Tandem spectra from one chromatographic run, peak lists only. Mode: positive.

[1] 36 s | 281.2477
strong (>30%): 97.101 69.070 83.086 245.226 95.086 81.070 263.237 72.081 136.076 109.101 111.117 57.070 133.101 55.055 67.054 147.117 121.101
medium (5-30%): 107.086 149.133 123.117 175.148 136.062 71.086 161.133 135.117 119.086 258.092 84.081

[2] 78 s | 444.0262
strong (>30%): 296.025 224.001 314.035 134.060 315.043 297.031 272.025 222.993 273.033
medium (5-30%): 339.043 194.962 358.025 356.045 338.035 359.030 241.004 242.011 266.983 110.060 267.991 205.990 341.023 180.982 162.973
weak (<5%): 359.085 151.979 426.259 196.005

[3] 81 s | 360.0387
strong (>30%): 360.039
medium (5-30%): 116.107 257.090
weak (<5%): 123.117

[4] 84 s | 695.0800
strong (>30%): 359.035
medium (5-30%): 357.038 361.033 360.039 358.042
weak (<5%): 362.036 257.090 660.202 463.547 517.727 204.085

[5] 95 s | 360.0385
strong (>30%): 360.038
medium (5-30%): 116.107 257.090
weak (<5%): 123.117

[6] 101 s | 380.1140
strong (>30%): 299.035 287.035
medium (5-30%): 317.045 257.025 335.056 300.038 190.087 288.038 245.024
weak (<5%): 178.042 130.065 269.025 380.113 318.049 148.076 281.024 118.065 172.076 220.052 258.008 233.048 227.013 177.102

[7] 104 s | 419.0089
strong (>30%): 291.065 309.032 327.043 243.044
medium (5-30%): 238.038 273.055 245.060 220.029 292.068 155.997 261.055 309.072 310.035 149.024
weak (<5%): 419.009 174.007 355.038 217.097 264.051 246.043 71.086 324.833 57.070 275.070 256.048 90.977 135.974 274.014

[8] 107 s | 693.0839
strong (>30%): 357.038 359.035
medium (5-30%): 358.041 360.038
weak (<5%): 261.935 274.795 351.978

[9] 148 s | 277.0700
strong (>30%): 277.069 259.060 231.065 237.076 203.070
medium (5-30%): 163.148 233.081 260.092 93.070 81.070 107.086 216.102 121.101 232.095 217.086 111.044 95.086 217.196 161.133 205.085 67.054 234.112 105.070 147.117 152.069 259.207 119.085 135.117

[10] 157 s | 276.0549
strong (>30%): 253.038 271.049
medium (5-30%): 276.055 186.058 230.085 235.027 231.065 211.028 259.060 174.004 257.081 209.048 201.043 254.042 151.073 163.073 201.999
weak (<5%): 183.033 272.053 229.039 203.071 191.037 227.059 195.099 258.085 181.083 80.948 165.089

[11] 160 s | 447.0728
strong (>30%): 269.011 447.074 287.021
medium (5-30%): 377.068 270.014 168.995 292.027 197.081
weak (<5%): 268.002 251.000 142.979 286.013 70.958 253.039 387.051 134.073 288.025 271.049 199.006 378.072 207.982 137.060 72.937 239.000 225.993 217.017 160.990 88.968

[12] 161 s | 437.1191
strong (>30%): 259.056 241.045 437.118
medium (5-30%): 300.103 197.081 301.066 137.060 277.066 260.060 231.061 242.048 253.039
weak (<5%): 319.079 299.070 257.061 301.104 271.049 136.062 149.023 199.035 282.068 187.072 418.144 419.093 215.065 242.076 281.059 258.064

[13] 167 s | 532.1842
strong (>30%): 282.065 254.070 237.080
medium (5-30%): 307.085 300.076 238.075 236.060 325.096 307.116 289.074 444.169 219.069 291.120 263.094 264.054 56.965 305.080 532.188 156.034 514.175 265.077 273.108 248.087 245.086 249.110
weak (<5%): 256.085 496.165 260.097

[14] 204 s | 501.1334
strong (>30%): 443.092 501.134 385.050
medium (5-30%): 403.060 293.024 444.095 221.081 351.065
weak (<5%): 337.013 425.081 386.053 333.055 404.063 261.073 262.077 399.066 460.129 426.078 258.065 222.084 111.044 294.027 352.068 69.034 299.071

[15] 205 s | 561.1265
strong (>30%): 295.049 515.123 313.060 323.044 341.054 221.081 277.038
medium (5-30%): 255.018 457.081 84.960 516.125 293.034 318.065 533.134 311.044 364.071 497.112 291.120 267.018 292.123 273.028 513.107 251.059 556.149 296.052 331.070 314.063 475.090

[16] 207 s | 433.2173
strong (>30%): 223.144 195.149
medium (5-30%): 251.139 167.154 224.147 196.153 221.081
weak (<5%): 433.223 217.126 218.128 216.124 98.097 96.081 241.155 84.081 252.142 269.150 163.073 69.033 81.070 107.049 111.044 120.081 123.117 309.065 391.210 159.065 207.101

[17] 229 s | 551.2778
strong (>30%): 337.159 551.278 249.107
medium (5-30%): 293.133 325.160 369.186 205.081 338.162 237.107
weak (<5%): 519.251 261.107 326.163 294.137 217.082 250.111 370.188

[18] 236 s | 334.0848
strong (>30%): 293.058 270.042 288.053
medium (5-30%): 311.069 334.085 294.061 158.974 252.031 163.073 271.045 289.056
weak (<5%): 219.138 159.117 176.984 273.110 195.099 239.125 224.037 312.072 173.133 299.131 201.127 100.076

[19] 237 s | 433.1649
strong (>30%): 272.081 433.165
medium (5-30%): 290.091 254.070 295.097 392.066 273.084
weak (<5%): 236.058 107.049 378.051 223.131 229.075 211.064 97.065 336.004 277.086 198.113 206.055 123.055 345.016 81.070 95.086 207.099 195.100 109.065 177.089 291.095 247.086

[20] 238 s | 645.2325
strong (>30%): 392.067 448.129
medium (5-30%): 336.004 393.069 449.132 345.017
weak (<5%): 374.056 350.055 334.996 278.982 391.064 419.091 363.027 280.049 337.006

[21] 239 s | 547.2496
strong (>30%): 267.171 295.165
medium (5-30%): 168.102 323.160 84.080 296.169 268.174 156.102
weak (<5%): 196.097 239.176 170.118 313.176 272.081 249.160 84.085 529.285 341.171 529.267 198.113 324.163 519.253 111.043 89.058 221.164 515.261 129.053 69.032 473.255

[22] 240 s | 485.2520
strong (>30%): 467.261 485.259
medium (5-30%): 405.243 468.264 309.185 466.264 387.232 399.198 371.203 123.081 449.250 173.096 161.096
weak (<5%): 135.081 335.201 291.174 406.246 121.065 97.065 185.097 213.127 137.096 147.080 347.200 95.086 175.112 149.096 263.143

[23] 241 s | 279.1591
strong (>30%): 173.133 201.127 279.157 215.143 173.096 197.133 243.138
medium (5-30%): 261.148 81.070 159.081 233.153 161.096 219.102 95.086 187.148 97.065 235.060 189.127 69.070 147.117 145.101 119.086 133.101 121.101 107.086 159.117 109.101 67.054

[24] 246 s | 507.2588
strong (>30%): 489.247 507.255 85.065 113.060 431.206 471.233 99.081
medium (5-30%): 221.081 453.220 161.096 121.101 95.086 295.169 345.207 95.049 139.039 67.054 111.117 109.065 265.121 341.175 490.251 97.065 81.070 69.070 123.117 189.091 123.081

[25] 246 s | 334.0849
strong (>30%): 293.058 270.042 288.053 334.082 289.050
medium (5-30%): 311.069 305.081 290.053 294.061 207.102 158.974 273.110 144.044 306.084 252.031
weak (<5%): 145.048 271.045 176.985 263.071 163.073 251.128 287.072 315.064 163.111 312.071 175.075 274.112 161.096

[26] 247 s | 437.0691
strong (>30%): 315.065 316.072
medium (5-30%): 287.070 298.062 437.069
weak (<5%): 317.077 288.074 207.099 299.067

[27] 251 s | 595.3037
strong (>30%): 337.159 369.185 249.107
medium (5-30%): 595.303 338.162
weak (<5%): 370.188 287.089 250.110 309.071

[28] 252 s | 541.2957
strong (>30%): 207.099 177.088 283.151
medium (5-30%): 287.089 195.099 321.064 301.162 500.159 165.088 339.075 208.102
weak (<5%): 253.141 315.177 277.141 269.135 284.154 227.125 344.080 178.092 277.075 501.163 303.053 288.093 295.085 379.246 322.068 272.081 151.073

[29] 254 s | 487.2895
strong (>30%): 469.277
medium (5-30%): 470.280 407.258 311.201 468.280 389.248 401.214 373.219 123.081 451.266
weak (<5%): 161.096 173.096 95.086 97.065 408.262 293.190 175.112 337.216 187.112 163.112 149.096 349.217 81.070 107.086 121.101 145.101 107.049 109.065

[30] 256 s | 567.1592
strong (>30%): 321.064 567.153
medium (5-30%): 339.075 303.057 344.080 287.089 277.075 322.068 251.095
weak (<5%): 56.965 295.085 219.069 233.049 223.064 279.054 261.043 340.078 345.083 362.091 221.084 304.060 233.085 201.059 205.054 251.059 265.074 203.075 215.038

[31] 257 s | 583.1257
strong (>30%): 337.037 293.047 583.127
medium (5-30%): 360.053 319.026 319.061 287.089 173.096 338.040 275.037 316.063 294.051
weak (<5%): 143.086 321.065 195.011 247.042 539.137 203.107 159.081 213.021 217.031 361.056 55.935 355.047 184.074 225.021 279.031 253.016

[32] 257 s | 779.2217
strong (>30%): 515.124 144.093
medium (5-30%): 287.089 412.121 516.128 203.107 470.126 270.042 427.145 288.053 376.085 456.110 265.107 321.065 515.287 145.097 139.039
weak (<5%): 187.076 129.070 219.102 244.998 459.061 428.110 337.037 471.131 160.089 486.084 533.135

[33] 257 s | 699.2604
strong (>30%): 435.163
medium (5-30%): 203.053 436.166 287.089 434.114 378.051 435.115 255.099 379.054 233.117
weak (<5%): 392.066 448.129 265.107 203.106 393.069 321.065 139.039 257.115 449.133 288.092 173.096 273.110 336.004 345.016

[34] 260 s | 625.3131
strong (>30%): 249.107 337.159 563.277 369.186 217.081 595.304
medium (5-30%): 261.107 367.170 531.251 564.279 293.133 399.196 625.311 338.162 207.099 250.110 596.306
weak (<5%): 177.088 370.189 279.117 283.152 203.107 287.091 368.173 187.070 293.047 218.084 325.159

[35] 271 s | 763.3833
strong (>30%): 443.222
medium (5-30%): 444.225 381.185 287.089 413.212
weak (<5%): 343.151 383.201 207.099 499.259 351.176 203.104 177.089 349.160 288.093 414.214

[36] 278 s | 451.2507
strong (>30%): 177.088 207.099 283.151
medium (5-30%): 100.112 451.245 212.128 253.141 184.133 301.162 329.193 377.214 208.102
weak (<5%): 70.065 267.120 284.155 178.093 95.086 359.204 81.070 109.101 269.136 121.101 223.130 193.120 107.086 123.117 69.070 173.133

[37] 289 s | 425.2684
strong (>30%): 85.065 425.266 265.159 283.169 407.257 113.060
medium (5-30%): 295.205 67.054 389.247 247.148 107.049 123.080 95.085 159.117 313.217 293.190 107.086 311.200 145.101 81.070 171.117 173.096 408.260 121.101 133.101 95.049 173.132 119.086

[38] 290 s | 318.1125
strong (>30%): 287.019 272.081
medium (5-30%): 305.029 290.091 295.096 175.039 254.069 258.147
weak (<5%): 273.110 58.065 273.083 95.086 107.086 81.070 133.101 277.087 121.101 159.081 125.023 69.070 119.085 236.058 173.096 93.070 278.175 109.101 299.164 157.101

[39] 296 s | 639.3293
strong (>30%): 337.159 325.159 293.133
medium (5-30%): 639.330 338.162
weak (<5%): 326.162 217.081 261.107 294.136 263.123 177.088 249.107 607.303 207.099

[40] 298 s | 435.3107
strong (>30%): 149.133 163.148 127.039 273.258 103.039 95.086 81.070 435.308 107.086 109.101 121.101 145.050 85.028 177.164 203.180 135.117 161.133 123.117 217.195 189.164 147.117 163.060 69.070 133.101
medium (5-30%): 93.070 191.180 119.086 175.148

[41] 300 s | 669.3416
strong (>30%): 337.159 607.302 369.186
medium (5-30%): 669.345 261.107 325.159 293.133 445.292 507.293 338.162 608.304 639.330
weak (<5%): 370.188 185.042 508.295 640.331 177.088 545.342 198.113 363.253 207.099

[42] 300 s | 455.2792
strong (>30%): 455.284 437.274 81.070 123.117 95.086 107.086 107.049 133.101 121.101 109.101
medium (5-30%): 69.070 71.086 97.065 419.263 83.086 243.138 93.070 105.070 173.096 119.086 99.081 189.091 147.117 135.117 109.065 245.154 111.080 297.149

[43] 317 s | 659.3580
strong (>30%): 207.099 177.088 283.151
medium (5-30%): 163.073 269.136 239.125 253.141 301.162
weak (<5%): 208.102 178.092 377.214 329.193 597.321 237.109 284.154 223.130 359.204 315.177 313.162 287.146 225.109

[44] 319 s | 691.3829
strong (>30%): 207.099 177.088 283.151
medium (5-30%): 163.073 253.141 301.162 239.125 269.136 208.102
weak (<5%): 377.214 237.109 178.092 597.322 284.154 329.194 223.131 315.178 209.115 359.202 475.227 225.110 313.162 107.049 193.120

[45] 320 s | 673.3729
strong (>30%): 177.088 207.099 283.151
medium (5-30%): 301.162 253.141
weak (<5%): 208.102 178.092 284.154 377.215 329.193 269.136 359.204

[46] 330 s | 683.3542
strong (>30%): 337.159
medium (5-30%): 369.185 683.355 338.162
weak (<5%): 370.188

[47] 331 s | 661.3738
strong (>30%): 207.099 177.088 283.151
medium (5-30%): 301.162 315.177 253.141 284.154 208.102
weak (<5%): 163.073 269.135 178.092 239.125 107.049

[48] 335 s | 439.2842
strong (>30%): 439.289 421.275 189.091 81.070 109.101 123.117
medium (5-30%): 69.070 95.086 107.086 121.101 83.086 107.049 403.264 97.065 267.176 173.096 99.081 119.086 147.117 211.145 93.070 422.282 173.133 243.138 145.101 213.128 133.101 135.117

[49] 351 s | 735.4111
strong (>30%): 207.099 177.088 283.151
medium (5-30%): 301.162 377.214 253.141 359.204 208.102 284.154
weak (<5%): 329.193 269.135 178.092 378.217 225.109 184.074 163.073 302.166

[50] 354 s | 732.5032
strong (>30%): 318.300 60.045
medium (5-30%): 300.290 282.279 319.303 207.099 177.088
weak (<5%): 283.151 301.293 270.279 264.269 283.283 56.050 95.086 74.060 81.070 83.086 252.268 109.101 97.101 119.086 90.055 57.070

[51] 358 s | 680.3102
strong (>30%): 465.132 609.261 680.306 412.157
medium (5-30%): 637.293 438.144 610.264 421.142 466.135 364.071 440.189 447.120 270.043 442.204 288.053 336.076 463.152 136.064 448.128 483.208 391.056 485.223 147.117 638.295 341.090 189.127 175.148 406.080

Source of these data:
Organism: Alternaria
Instrument: Q Exactive
Material: fungal culture extract
Time: 3 weeks
Extract: ethyl acetate
Method: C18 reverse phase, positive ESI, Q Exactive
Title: Chemical and Genetic Fungal Diversity
